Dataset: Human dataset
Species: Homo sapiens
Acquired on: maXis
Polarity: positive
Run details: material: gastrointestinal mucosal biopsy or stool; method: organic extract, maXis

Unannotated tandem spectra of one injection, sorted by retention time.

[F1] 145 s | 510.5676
102.0516 = 23
110.0677 = 83
136.0716 = 100
157.1304 = 16
175.1136 = 54
181.1013 = 24
185.1221 = 18
201.0825 = 28
209.0958 = 34
266.1167 = 25
304.1515 = 30
337.1864 = 27
417.2316 = 20
488.2674 = 33

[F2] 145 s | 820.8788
169.0914 = 22
213.0804 = 24
241.0738 = 30
259.0838 = 17
298.1301 = 26
342.1181 = 100
343.1205 = 23
360.1317 = 32
399.1769 = 15
413.1531 = 62
414.1546 = 14
472.2596 = 34
605.8002 = 17
640.3442 = 37

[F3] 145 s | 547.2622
102.0509 = 17
115.0808 = 15
129.0972 = 28
136.0712 = 50
141.0589 = 19
157.1289 = 100
185.0888 = 19
185.1228 = 59
187.0991 = 21
193.0889 = 20
201.1167 = 15
256.1566 = 23
258.1366 = 21
336.1072 = 24

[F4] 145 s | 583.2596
101.0672 = 16
102.0511 = 34
129.0612 = 41
136.0712 = 100
159.0712 = 17
175.1138 = 53
187.0661 = 36
201.0792 = 25
221.0856 = 18
247.0989 = 28
258.0999 = 75
275.0931 = 18
287.1256 = 17
488.2668 = 24

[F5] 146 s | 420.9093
110.0674 = 93
120.0763 = 69
129.0981 = 100
136.0716 = 36
143.1152 = 37
173.1219 = 66
175.1124 = 40
185.0864 = 35
188.0647 = 37
197.1204 = 50
201.1166 = 69
226.1139 = 38
226.1456 = 40
244.1586 = 39

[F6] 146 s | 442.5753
129.0979 = 100
141.0975 = 54
143.0399 = 58
143.1128 = 45
158.0874 = 31
168.0708 = 34
169.0912 = 89
175.1129 = 94
185.0496 = 92
195.0331 = 42
230.0690 = 55
271.1679 = 42
298.1305 = 47
439.2501 = 31

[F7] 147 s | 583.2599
101.0662 = 24
102.0521 = 50
129.0608 = 36
129.0972 = 31
136.0713 = 100
158.0869 = 19
175.1125 = 51
187.0650 = 57
221.0849 = 44
230.1061 = 27
258.0996 = 94
265.1096 = 36
269.1178 = 30
488.2667 = 38

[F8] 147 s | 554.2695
129.0979 = 69
130.0796 = 23
136.0704 = 45
143.0771 = 27
147.1068 = 32
157.1277 = 100
183.1418 = 19
185.1222 = 86
201.1163 = 52
240.1264 = 21
256.1569 = 33
258.1363 = 24
336.1083 = 29
407.1396 = 28

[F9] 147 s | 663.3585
129.0975 = 28
147.0733 = 16
169.0914 = 17
175.1123 = 33
185.0482 = 30
186.0818 = 16
212.0608 = 17
213.0428 = 29
230.0688 = 100
231.0745 = 25
315.1549 = 16
456.2749 = 31
457.2735 = 17
663.3590 = 34

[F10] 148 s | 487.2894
129.0982 = 100
145.0566 = 15
147.1081 = 14
157.1278 = 13
173.1225 = 35
185.1228 = 14
201.1166 = 72
226.1110 = 13
244.1238 = 20
244.1551 = 16
272.1512 = 42
275.1972 = 48
313.1399 = 13
343.1852 = 25

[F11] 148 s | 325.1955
117.0597 = 12
128.1039 = 12
129.0978 = 100
130.0823 = 13
145.0553 = 10
147.1077 = 13
157.1289 = 14
173.1223 = 69
185.1224 = 13
201.1157 = 37
226.1139 = 11
258.1740 = 11
272.1515 = 12
275.1975 = 26

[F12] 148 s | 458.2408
110.0675 = 54
120.0773 = 68
130.0799 = 53
140.0659 = 67
143.1120 = 65
147.1078 = 72
155.0741 = 59
169.0900 = 66
169.1276 = 100
171.1078 = 69
184.0995 = 57
219.1276 = 59
235.1120 = 82
260.1893 = 62

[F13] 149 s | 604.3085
161.0871 = 42
173.1221 = 48
187.0999 = 30
201.1163 = 64
226.1114 = 32
244.1219 = 93
272.1492 = 35
313.1399 = 100
327.1552 = 44
331.1511 = 61
398.1904 = 29
426.2180 = 42
444.2288 = 31
515.2619 = 30

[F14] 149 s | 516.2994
128.1041 = 7
129.0999 = 29
130.0475 = 56
147.0732 = 53
159.0751 = 6
173.1252 = 100
187.1056 = 6
201.1185 = 52
216.1314 = 19
246.1409 = 8
254.1438 = 11
255.1418 = 8
272.1547 = 7
300.1865 = 8

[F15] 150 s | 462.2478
117.0636 = 14
129.0994 = 16
132.0997 = 41
145.0583 = 32
173.1257 = 35
187.1037 = 31
201.1193 = 12
216.1298 = 19
219.1298 = 100
220.1337 = 13
226.1148 = 13
244.1249 = 49
247.0704 = 16
331.1546 = 17

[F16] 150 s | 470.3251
120.0787 = 45
126.0502 = 42
129.1007 = 100
136.0740 = 51
147.1106 = 50
175.1131 = 43
183.1447 = 63
185.0919 = 41
199.1761 = 63
200.1330 = 58
201.1223 = 52
226.1144 = 46
244.1617 = 45
271.1744 = 45

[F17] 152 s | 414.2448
110.0690 = 47
120.0771 = 53
129.0988 = 89
136.0712 = 38
155.0780 = 51
158.0894 = 58
173.1244 = 64
175.1146 = 97
184.0674 = 58
185.0882 = 60
199.1769 = 100
201.1188 = 35
215.1339 = 37
227.1698 = 40

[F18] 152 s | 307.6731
103.0536 = 21
110.0668 = 12
120.0779 = 100
121.0802 = 10
129.0990 = 13
130.0836 = 15
132.0986 = 7
147.1091 = 23
183.1451 = 24
193.0806 = 9
211.1424 = 9
233.1575 = 13
243.1303 = 9
260.1925 = 11

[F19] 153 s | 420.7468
127.0810 = 23
129.0966 = 20
130.0809 = 15
147.1064 = 22
155.0753 = 77
187.0640 = 17
199.1721 = 51
218.1410 = 32
256.1198 = 24
284.1129 = 100
285.1157 = 12
300.1439 = 12
307.6672 = 15
397.1916 = 19

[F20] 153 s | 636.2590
127.0801 = 38
133.0557 = 29
143.1128 = 32
155.0739 = 16
173.0839 = 27
175.0836 = 37
201.0779 = 16
203.0768 = 69
247.0627 = 19
260.0958 = 100
261.0977 = 21
264.0901 = 49
345.1803 = 49
373.1748 = 22

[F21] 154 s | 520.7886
127.0826 = 100
147.1076 = 13
155.0761 = 70
169.1279 = 53
197.1217 = 41
217.0747 = 39
248.1519 = 32
252.1255 = 12
284.1508 = 27
298.1296 = 14
330.1543 = 28
395.1779 = 19
413.1888 = 50
498.2740 = 14

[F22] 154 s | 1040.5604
155.0746 = 7
248.1531 = 5
252.1243 = 4
294.1701 = 5
323.1968 = 4
351.1886 = 5
474.3140 = 6
652.3378 = 5
680.3359 = 9
681.3403 = 4
690.3835 = 3
793.4140 = 8
794.4190 = 4
1040.5615 = 100

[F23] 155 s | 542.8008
110.0673 = 42
129.0979 = 42
147.1063 = 35
169.0914 = 93
170.0940 = 33
171.1064 = 37
175.1124 = 52
199.0985 = 33
199.1733 = 100
201.1145 = 45
227.1663 = 70
268.1563 = 36
391.1801 = 34
490.2444 = 55

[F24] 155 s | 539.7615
120.0761 = 38
129.0984 = 100
130.0790 = 36
136.0690 = 49
155.0754 = 68
169.0911 = 74
171.1054 = 54
173.0832 = 45
175.1132 = 42
199.1726 = 94
201.1147 = 34
213.1524 = 44
227.1675 = 51
268.1557 = 49

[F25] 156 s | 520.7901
127.0831 = 100
155.0771 = 73
169.1288 = 49
197.1224 = 39
217.0757 = 34
248.1535 = 26
252.1258 = 12
284.1526 = 28
298.1316 = 14
316.1418 = 12
330.1561 = 25
395.1815 = 17
413.1913 = 45
498.2776 = 15

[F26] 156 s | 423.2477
117.0626 = 15
129.0985 = 37
130.0827 = 21
145.0560 = 26
147.1085 = 47
157.1293 = 18
173.1235 = 100
185.1232 = 23
201.1179 = 88
244.1226 = 15
260.1892 = 26
272.1527 = 65
331.2255 = 15
343.1877 = 20

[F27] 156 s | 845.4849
147.1082 = 6
244.1221 = 6
313.1429 = 6
331.1526 = 7
331.2259 = 11
343.1862 = 5
402.2608 = 11
426.2230 = 7
497.2604 = 7
515.2651 = 6
568.2919 = 6
586.3022 = 9
602.3692 = 6
845.4852 = 100

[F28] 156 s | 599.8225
120.0770 = 53
127.0831 = 70
141.0617 = 41
143.1137 = 35
155.0770 = 90
169.1283 = 48
197.1221 = 36
198.0814 = 48
248.1530 = 80
330.1573 = 58
413.1910 = 64
492.2783 = 100
492.7779 = 57
526.2724 = 58

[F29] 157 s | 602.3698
120.0770 = 54
127.0824 = 80
143.1133 = 45
147.1094 = 41
155.0767 = 85
169.1287 = 62
171.1077 = 44
248.1529 = 85
330.1566 = 48
413.1924 = 82
492.2775 = 100
492.7817 = 44
526.2719 = 46
599.8394 = 54

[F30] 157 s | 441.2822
129.0984 = 14
130.0821 = 14
131.1142 = 18
143.1135 = 20
147.1084 = 22
155.0772 = 14
171.1077 = 45
172.1044 = 16
200.0971 = 26
226.1481 = 15
242.1430 = 23
244.1586 = 100
284.1882 = 28
299.1628 = 30
